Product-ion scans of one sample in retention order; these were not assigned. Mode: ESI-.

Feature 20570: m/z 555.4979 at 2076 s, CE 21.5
MZ             abundance (%)
-----------------------------
555.4980       100
463.4539       3
303.7121       1
279.8860       1
133.0675       2
91.0206        3
52.9898        1

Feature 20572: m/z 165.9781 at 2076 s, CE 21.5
MZ             abundance (%)
-----------------------------
165.9781       100
134.0060       1
57.9744        1

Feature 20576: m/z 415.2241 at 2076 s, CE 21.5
MZ             abundance (%)
-----------------------------
241.9136       100
224.0080       59
212.9105       78
112.9846       93

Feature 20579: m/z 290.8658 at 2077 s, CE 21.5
MZ             abundance (%)
-----------------------------
258.8758       100
164.8881       10

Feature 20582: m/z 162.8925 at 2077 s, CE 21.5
MZ             abundance (%)
-----------------------------
162.8925       100
119.0490       3
118.9915       5
91.0206        2
52.0574        1

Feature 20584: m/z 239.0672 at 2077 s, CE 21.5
MZ             abundance (%)
-----------------------------
239.0674       100
223.0284       20
206.9418       81
195.1385       36
170.9432       4
164.8945       22
163.8868       20
154.0628       5
145.8215       3
138.8430       3
112.9852       3
102.9553       12
71.0447        3
50.0600        3

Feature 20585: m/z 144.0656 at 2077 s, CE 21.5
MZ             abundance (%)
-----------------------------
144.0653       12
115.9195       79
101.0592       14
100.9320       32
99.0800        7
83.0486        13
68.9405        17
68.9363        100
67.8832        4
61.9867        15
51.9207        4

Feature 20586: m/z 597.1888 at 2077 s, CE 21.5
MZ             abundance (%)
-----------------------------
505.4986       6
158.9744       100
115.9196       38
112.9842       17
100.9322       17
91.0203        5

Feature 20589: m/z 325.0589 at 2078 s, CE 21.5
MZ             abundance (%)
-----------------------------
325.0588       100
163.0325       15
162.0247       32
112.9843       1

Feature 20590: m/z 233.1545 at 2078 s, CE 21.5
MZ             abundance (%)
-----------------------------
233.1522       100
201.9401       18
201.8644       3
200.9395       24
200.8658       5
188.9417       5
163.0323       2
159.8925       7
158.8930       3
158.8844       5
157.8843       5
138.9988       27
137.0031       2
112.9842       10

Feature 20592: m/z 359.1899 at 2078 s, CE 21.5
MZ             abundance (%)
-----------------------------
295.1823       46
247.2989       29
233.1654       96
163.0320       30
112.9841       100
50.9763        25

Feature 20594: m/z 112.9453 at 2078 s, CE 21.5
MZ             abundance (%)
-----------------------------
68.9943        100

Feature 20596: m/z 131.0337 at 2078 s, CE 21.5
MZ             abundance (%)
-----------------------------
131.0337       15
113.9249       12
99.9242        5
87.0437        29
85.0644        14
69.0776        100
61.9279        5

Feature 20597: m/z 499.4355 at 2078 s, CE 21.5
MZ             abundance (%)
-----------------------------
499.4351       100
469.0913       2
407.3903       6
390.8556       2
112.9844       8
93.0165        2
91.0206        2
68.9943        2

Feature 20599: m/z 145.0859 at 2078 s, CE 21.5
MZ             abundance (%)
-----------------------------
145.0858       27
116.9197       12
115.9194       100
101.9325       5
101.0595       29
100.9322       27
99.9245        4
99.0800        20
83.0486        28
61.9839        3

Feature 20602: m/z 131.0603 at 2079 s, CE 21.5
MZ             abundance (%)
-----------------------------
131.0604       100
113.9251       5
87.0436        17
85.0644        6

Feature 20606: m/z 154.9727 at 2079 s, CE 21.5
MZ             abundance (%)
-----------------------------
112.9842       100
68.9942        21
60.9856        26
58.9900        11

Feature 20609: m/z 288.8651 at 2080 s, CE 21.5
MZ             abundance (%)
-----------------------------
288.8646       3
256.8751       100
162.8875       11

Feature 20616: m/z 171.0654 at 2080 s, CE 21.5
MZ             abundance (%)
-----------------------------
171.0654       38
127.1122       7
127.0752       54
112.9843       100
109.0648       7
99.8650        5
76.9560        45
74.9603        28
73.0351        5
69.0424        48
69.0381        76
68.9943        9

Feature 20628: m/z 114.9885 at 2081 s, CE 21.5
MZ             abundance (%)
-----------------------------
114.9883       10
99.9243        35
97.9298        4
88.0923        4
71.0487        5
71.0122        7
68.9942        100

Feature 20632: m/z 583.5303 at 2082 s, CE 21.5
MZ             abundance (%)
-----------------------------
583.5289       100
491.4847       4
435.1069       2
412.9988       2
343.6898       2
247.8143       2
144.9219       2
133.0679       3
91.0206        3

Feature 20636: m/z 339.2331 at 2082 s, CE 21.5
MZ             abundance (%)
-----------------------------
339.2330       100
163.1116       4

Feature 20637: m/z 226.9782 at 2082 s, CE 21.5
MZ             abundance (%)
-----------------------------
112.9842       100
68.9942        8

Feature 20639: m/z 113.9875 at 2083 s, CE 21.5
MZ             abundance (%)
-----------------------------
113.9876       18
69.9976        93
68.9943        100
59.0487        7

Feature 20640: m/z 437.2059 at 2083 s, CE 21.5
MZ             abundance (%)
-----------------------------
112.9842       100
68.9942        10

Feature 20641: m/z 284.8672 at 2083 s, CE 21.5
MZ             abundance (%)
-----------------------------
252.8770       100
158.8894       12
112.9841       7

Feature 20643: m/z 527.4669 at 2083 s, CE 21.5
MZ             abundance (%)
-----------------------------
527.4665       100
445.7497       1
435.4196       3
400.4420       1
347.7620       1
330.0005       1
241.9136       3
212.9108       3
199.8499       1
112.9842       2
93.0166        2
91.0203        2
88.9352        1
73.9598        1

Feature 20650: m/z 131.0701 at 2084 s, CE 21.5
MZ             abundance (%)
-----------------------------
131.0700       73
113.9248       18
111.8501       12
106.1381       13
87.0438        100
85.0645        39

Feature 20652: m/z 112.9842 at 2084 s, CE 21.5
MZ             abundance (%)
-----------------------------
112.9842       9
68.9942        100

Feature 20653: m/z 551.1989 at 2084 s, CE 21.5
MZ             abundance (%)
-----------------------------
112.9842       100
68.9943        11

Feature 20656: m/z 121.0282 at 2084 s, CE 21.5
MZ             abundance (%)
-----------------------------
121.0282       100
103.3894       3
70.2470        12
70.2426        9

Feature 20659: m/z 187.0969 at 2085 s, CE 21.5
MZ             abundance (%)
-----------------------------
187.0971       100
169.0864       3
159.8930       40
158.8923       31
143.8978       30
143.0702       4
142.8970       21
129.9354       3
125.0958       52
116.9269       3
115.9195       6
100.9321       3
99.9244        10
59.0123        4

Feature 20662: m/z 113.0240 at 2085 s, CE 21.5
MZ             abundance (%)
-----------------------------
68.9943        100

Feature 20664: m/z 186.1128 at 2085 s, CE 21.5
MZ             abundance (%)
-----------------------------
186.1127       100
158.8923       34
142.8968       24
142.1229       3
125.0959       58
99.9242        4
93.0325        3

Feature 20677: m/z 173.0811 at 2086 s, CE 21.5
MZ             abundance (%)
-----------------------------
173.0810       100
156.8937       9
155.8860       4
129.0907       5
127.1117       5
112.9842       18
111.0802       43
78.9532        8
76.9574        5
59.0123        12
57.0331        3

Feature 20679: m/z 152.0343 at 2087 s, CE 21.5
MZ             abundance (%)
-----------------------------
152.0342       100
122.0360       6
70.9571        12

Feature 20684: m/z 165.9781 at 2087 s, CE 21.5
MZ             abundance (%)
-----------------------------
165.9781       100
134.0059       1
57.9745        1

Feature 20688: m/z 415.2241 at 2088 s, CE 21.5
MZ             abundance (%)
-----------------------------
398.8932       43
306.2878       43
232.7724       44
212.9097       100
112.9838       60

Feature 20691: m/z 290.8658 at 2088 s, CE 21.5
MZ             abundance (%)
-----------------------------
258.8758       100
164.8882       11

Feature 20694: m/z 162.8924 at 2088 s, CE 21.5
MZ             abundance (%)
-----------------------------
162.8926       100
119.0490       4
118.9915       6

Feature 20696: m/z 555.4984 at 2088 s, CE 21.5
MZ             abundance (%)
-----------------------------
555.4978       100
537.9924       1
515.1850       2
463.4527       3
112.9843       2
102.8968       1
93.0163        2
91.0206        3

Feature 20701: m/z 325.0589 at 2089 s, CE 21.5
MZ             abundance (%)
-----------------------------
325.0589       100
163.0325       14
162.0247       29
161.0168       1

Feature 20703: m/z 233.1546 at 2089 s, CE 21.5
MZ             abundance (%)
-----------------------------
233.1524       100
201.9404       25
201.8642       5
200.9396       19
200.8658       6
188.9430       5
159.8928       7
158.8920       6
158.8818       1
157.8846       6
138.9988       31
137.0029       3
112.9841       9
100.9246       2

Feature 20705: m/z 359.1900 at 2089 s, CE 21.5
MZ             abundance (%)
-----------------------------
352.1320       30
308.2450       27
295.1810       72
233.1657       100
190.8895       35
163.0324       35
116.0592       30
112.9842       95

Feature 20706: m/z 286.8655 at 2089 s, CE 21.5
MZ             abundance (%)
-----------------------------
255.8756       3
254.8754       100
160.8879       11
112.9842       10
69.0787        48
69.0745        9

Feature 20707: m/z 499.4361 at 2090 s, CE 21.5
MZ             abundance (%)
-----------------------------
499.4353       100
407.3877       5
394.2617       2
357.9599       2
293.8343       1
233.0293       2
112.9843       8
93.0166        2
91.0206        3
89.9348        1
70.9384        8
50.9174        1

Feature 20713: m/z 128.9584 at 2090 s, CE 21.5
MZ             abundance (%)
-----------------------------
116.1894       25
104.4479       25
101.0230       36
90.1390        24
85.0281        100
77.3863        22
70.8712        85
70.8673        53

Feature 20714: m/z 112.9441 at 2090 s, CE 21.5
MZ             abundance (%)
-----------------------------
68.9942        100

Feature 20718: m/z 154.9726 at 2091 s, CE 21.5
MZ             abundance (%)
-----------------------------
112.9842       100
68.9942        19
60.9856        26
58.9900        10

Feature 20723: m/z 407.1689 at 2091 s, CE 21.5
MZ             abundance (%)
-----------------------------
112.9842       100
68.9942        5

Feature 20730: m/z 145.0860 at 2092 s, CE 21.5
MZ             abundance (%)
-----------------------------
145.0858       26
116.9193       7
115.9194       100
102.0330       6
101.9322       5
101.0593       39
100.9321       35
99.9240        5
99.0800        13
83.0486        34

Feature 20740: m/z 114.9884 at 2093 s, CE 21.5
MZ             abundance (%)
-----------------------------
114.9883       10
99.9245        26
97.9298        4
71.0487        7
71.0123        10
69.9976        4
68.9943        100
50.0530        3

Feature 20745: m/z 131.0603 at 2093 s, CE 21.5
MZ             abundance (%)
-----------------------------
131.0604       100
113.9249       6
87.0436        18
85.0644        8

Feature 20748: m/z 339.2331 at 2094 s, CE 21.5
MZ             abundance (%)
-----------------------------
339.2330       100
163.1115       4

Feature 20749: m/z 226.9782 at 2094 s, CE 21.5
MZ             abundance (%)
-----------------------------
112.9842       100
68.9942        8

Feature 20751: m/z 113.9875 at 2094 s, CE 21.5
MZ             abundance (%)
-----------------------------
113.9876       13
69.9976        83
68.9942        100
59.0487        5

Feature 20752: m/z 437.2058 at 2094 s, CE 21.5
MZ             abundance (%)
-----------------------------
112.9842       100
68.9942        9

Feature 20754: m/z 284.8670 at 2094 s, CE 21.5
MZ             abundance (%)
-----------------------------
252.8770       100
158.8898       11
112.9841       5
71.0785        5

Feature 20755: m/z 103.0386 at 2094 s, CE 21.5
MZ             abundance (%)
-----------------------------
103.0387       22
61.9867        8
59.0487        22
59.0123        8
57.0331        100

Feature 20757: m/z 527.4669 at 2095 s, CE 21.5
MZ             abundance (%)
-----------------------------
527.4667       100
511.4319       1
435.4226       2
412.9578       1
325.8425       1
241.9133       3
212.9096       3
199.8506       1
198.2406       1
115.9193       1
112.9844       2
109.8769       1
91.0207        3
53.9278        1

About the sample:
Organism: Solanum lycopersicum
Instrument: Thermo Q Exactive Plus Orbitrap
Material: roots
Treatment: control (no waterlogging)
Extract: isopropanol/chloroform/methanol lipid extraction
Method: C30 reversed phase, negative mode
Strain: Moneymaker
Title: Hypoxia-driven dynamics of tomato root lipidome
